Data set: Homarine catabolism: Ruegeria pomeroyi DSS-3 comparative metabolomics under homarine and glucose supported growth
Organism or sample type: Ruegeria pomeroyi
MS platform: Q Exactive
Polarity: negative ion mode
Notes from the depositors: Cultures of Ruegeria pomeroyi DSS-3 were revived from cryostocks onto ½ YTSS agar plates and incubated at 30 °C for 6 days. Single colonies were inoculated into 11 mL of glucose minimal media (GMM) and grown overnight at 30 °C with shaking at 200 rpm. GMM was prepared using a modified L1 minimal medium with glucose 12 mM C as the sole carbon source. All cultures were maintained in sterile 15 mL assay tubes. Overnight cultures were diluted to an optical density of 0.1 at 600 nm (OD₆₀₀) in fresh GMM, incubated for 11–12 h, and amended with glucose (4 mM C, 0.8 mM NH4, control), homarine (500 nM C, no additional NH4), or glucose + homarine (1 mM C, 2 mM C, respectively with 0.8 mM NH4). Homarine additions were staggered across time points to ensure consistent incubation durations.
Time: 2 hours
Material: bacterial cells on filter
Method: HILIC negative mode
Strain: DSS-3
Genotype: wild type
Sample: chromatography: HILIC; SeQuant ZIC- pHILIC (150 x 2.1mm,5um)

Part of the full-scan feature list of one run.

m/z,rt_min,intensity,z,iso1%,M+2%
146.0238,2.06,1.8e5,-,-,-
135.0441,2.06,1.6e5,-,-,-
150.0489,2.08,6.4e4,-,-,-
94.0286,2.08,5.9e4,-,-,-
245.1029,2.08,5.8e4,-,-,-
87.0188,2.08,5.4e4,-,-,-
363.1296,2.08,5.2e4,-,-,-
61.0264,2.08,5.2e4,-,-,-
183.0668,2.08,4.1e4,-,-,-
61.0166,2.09,2.5e5,-,-,-
210.0590,2.09,1.9e5,-,-,-
84.0079,2.09,1.0e5,-,-,-
159.0291,2.09,6.9e4,-,-,-
297.0287,2.09,4.4e4,-,-,-
100.0029,2.09,3.5e4,-,-,-
67.0289,2.11,1.1e5,-,-,-
351.1296,2.11,9.1e4,-,-,-
93.0195,2.11,6.3e4,-,-,-
135.9700,2.11,5.3e4,-,-,-
82.9597,2.11,5.0e4,-,-,-
122.9664,2.11,4.7e4,-,-,-
152.0457,2.11,4.5e4,-,-,-
148.1122,2.11,4.0e4,-,-,-
135.0303,2.11,3.9e4,-,-,-
123.9014,2.11,3.6e4,-,-,-
120.0192,2.11,3.6e4,-,-,-
61.0170,2.12,2.4e5,-,-,-
169.0862,2.12,5.8e4,-,-,-
119.0240,2.12,5.1e4,-,-,-
146.0350,2.12,4.8e4,-,-,-
151.0391,2.12,4.5e4,-,-,-
206.0463,2.12,3.9e4,-,-,-
214.0810,2.14,1.9e5,-,-,-
193.1076,2.14,9.7e4,-,-,-
170.9961,2.14,4.8e4,-,-,-
115.0057,2.14,4.4e4,-,-,-
258.9211,2.14,4.1e4,-,-,-
283.6297,2.14,3.9e4,-,-,-
115.0389,2.15,9.3e4,-,-,-
185.0815,2.15,8.8e4,-,-,-
339.0784,2.15,8.1e4,-,-,-
89.0133,2.15,4.7e4,-,-,-
65.0132,2.17,3.3e5,-,-,-
120.0556,2.17,3.3e5,-,-,-
145.0510,2.17,3.2e5,-,-,-
121.0508,2.17,3.2e5,-,-,-
92.0242,2.17,3.1e5,-,-,-
68.0130,2.17,3.1e5,-,-,-
136.0506,2.17,2.4e5,-,-,-
133.0509,2.17,2.4e5,-,-,-
163.0617,2.17,2.2e5,-,-,-
105.0446,2.17,2.2e5,-,-,-
134.0349,2.17,2.2e5,-,-,-
123.0553,2.17,2.1e5,-,-,-
110.0348,2.17,2.1e5,-,-,-
150.0663,2.17,1.9e5,-,-,-
124.0505,2.17,1.8e5,-,-,-
148.0507,2.17,1.8e5,-,-,-
131.0352,2.17,1.7e5,-,-,-
118.0399,2.17,1.7e5,-,-,-
135.0665,2.17,1.7e5,-,-,-
171.0665,2.17,1.7e5,-,-,-
147.0667,2.17,1.6e5,-,-,-
157.0509,2.17,1.5e5,-,-,-
138.0662,2.17,1.5e5,-,-,-
186.0778,2.17,1.3e5,-,-,-
159.0667,2.17,1.3e5,-,-,-
108.0555,2.17,1.3e5,-,-,-
173.0823,2.17,1.2e5,-,-,-
97.0395,2.17,1.1e5,-,-,-
125.0345,2.17,1.0e5,-,-,-
108.0191,2.17,9.8e4,-,-,-
149.0459,2.17,9.7e4,-,-,-
162.0665,2.17,9.5e4,-,-,-
166.0803,2.17,9.4e4,-,-,-
175.0617,2.17,9.4e4,-,-,-
134.0713,2.17,9.2e4,-,-,-
162.9020,2.17,9.2e4,-,-,-
84.0191,2.17,7.6e4,-,-,-
198.0779,2.17,7.0e4,-,-,-
135.0554,2.17,7.0e4,-,-,-
161.0823,2.17,6.9e4,-,-,-
162.0777,2.17,6.8e4,-,-,-
148.0619,2.17,6.2e4,-,-,-
139.0503,2.17,5.2e4,-,-,-
165.0773,2.17,5.1e4,-,-,-
191.0933,2.17,4.7e4,-,-,-
225.0890,2.17,4.2e4,-,-,-
156.0558,2.17,3.7e4,-,-,-
130.0400,2.18,2.6e5,-,-,-
66.0085,2.18,1.9e5,-,-,-
122.0348,2.18,1.8e5,-,-,-
95.0239,2.18,1.4e5,-,-,-
146.0714,2.18,1.2e5,-,-,-
177.0774,2.18,1.2e5,-,-,-
144.0557,2.18,1.0e5,-,-,-
69.0082,2.18,9.1e4,-,-,-
90.0085,2.18,8.9e4,-,-,-
113.0345,2.18,8.5e4,-,-,-
189.0773,2.18,8.1e4,-,-,-
261.1341,2.18,7.3e4,-,-,-
133.0397,2.18,6.9e4,-,-,-
151.0916,2.18,5.7e4,-,-,-
116.0243,2.18,5.3e4,-,-,-
123.0189,2.18,5.1e4,-,-,-
283.6374,2.18,5.0e4,-,-,-
116.0342,2.18,5.0e4,-,-,-
112.0392,2.18,5.0e4,-,-,-
98.0348,2.18,4.6e4,-,-,-
154.0864,2.20,1.1e5,-,-,-
241.0725,2.20,9.2e4,-,-,-
61.9981,2.20,9.1e4,-,-,-
870.3162,2.20,6.2e4,-,-,-
321.1189,2.20,5.5e4,-,-,-
103.0389,2.20,3.8e4,-,-,-
203.0556,2.22,2.0e5,-,-,-
187.0611,2.22,7.9e4,-,-,-
199.0608,2.22,7.6e4,-,-,-
74.9896,2.22,5.6e4,-,-,-
265.1292,2.23,3.6e5,-,-,-
245.0665,2.23,3.3e5,-,-,-
136.0695,2.23,2.8e5,-,-,-
109.0095,2.23,2.0e5,-,-,-
159.1018,2.23,1.7e5,-,-,-
215.0995,2.23,1.3e5,-,-,-
312.1705,2.23,1.3e5,-,-,-
143.0340,2.23,9.8e4,-,-,-
201.0765,2.23,9.1e4,-,-,-
143.0704,2.23,9.0e4,-,-,-
173.0455,2.23,8.2e4,-,-,-
145.0860,2.23,7.4e4,-,-,-
113.0233,2.23,3.9e4,-,-,-
100.9449,2.25,2.2e5,-,-,-
98.0235,2.25,1.4e5,-,-,-
357.0616,2.25,1.3e5,-,-,-
99.0076,2.25,1.3e5,-,-,-
129.0546,2.25,1.3e5,-,-,-
117.0546,2.25,1.2e5,-,-,-
157.0112,2.25,5.4e4,-,-,-
170.0815,2.25,5.3e4,-,-,-
179.0341,2.25,4.9e4,-,-,-
172.0620,2.26,1.0e5,-,-,-
202.0727,2.26,6.3e4,-,-,-
289.0930,2.26,6.0e4,-,-,-
226.9185,2.26,5.0e4,-,-,-
85.0283,2.28,2.4e5,-,-,-
92.0494,2.28,9.9e4,-,-,-
123.9485,2.28,3.8e4,-,-,-
87.0439,2.29,3.3e5,-,-,-
221.0806,2.29,5.9e4,-,-,-
248.0797,2.29,3.3e4,-,-,-
141.0005,2.31,1.0e5,-,-,-
61.0049,2.31,4.8e4,-,-,-
117.9275,2.32,9.4e4,-,-,-
140.0094,2.32,6.8e4,-,-,-
164.8991,2.32,6.4e4,-,-,-
78.9177,2.32,5.0e4,-,-,-
164.0344,2.32,4.5e4,-,-,-
61.0163,2.34,2.0e5,-,-,-
61.0015,2.34,1.3e5,-,-,-
61.0359,2.34,1.2e5,-,-,-
176.0015,2.35,6.2e4,-,-,-
215.0558,2.35,5.9e4,-,-,-
156.9433,2.35,4.2e4,-,-,-
239.1399,2.37,1.0e5,-,-,-
170.9960,2.37,5.9e4,-,-,-
208.9340,2.37,4.1e4,-,-,-
123.9013,2.37,4.1e4,-,-,-
283.6297,2.39,3.7e4,-,-,-
194.9053,2.42,3.3e5,-,-,-
213.0736,2.42,1.8e5,-,-,-
214.0800,2.42,1.6e5,-,-,-
96.9685,2.42,4.4e4,-,-,-
126.0298,2.42,4.1e4,-,-,-
146.9650,2.43,5.7e4,-,-,-
274.0934,2.43,5.7e4,-,-,-
161.0459,2.45,4.1e4,-,-,-
187.0615,2.45,3.8e4,-,-,-
234.9321,2.46,3.8e4,-,-,-
90.0085,2.48,6.2e4,-,-,-
272.8833,2.48,5.9e4,-,-,-
336.8985,2.48,4.2e4,-,-,-
135.0553,2.48,4.0e4,-,-,-
133.0396,2.49,4.5e4,-,-,-
206.0464,2.49,4.3e4,-,-,-
160.0507,2.49,4.0e4,-,-,-
114.9330,2.49,3.8e4,-,-,-
96.9836,2.51,7.9e4,-,-,-
238.1277,2.51,4.3e4,-,-,-
126.9860,2.51,4.1e4,-,-,-
134.0462,2.54,5.0e4,-,-,-
127.0026,2.56,3.9e4,-,-,-
248.0799,2.56,3.8e4,-,-,-
101.0344,2.57,4.0e4,-,-,-
107.0370,2.57,3.9e4,-,-,-
139.9746,2.57,3.5e4,-,-,-
66.0085,2.59,1.2e5,-,-,-
188.9388,2.59,3.8e4,-,-,-
96.9589,2.60,3.0e5,-,-,-
69.0082,2.60,1.3e5,-,-,-
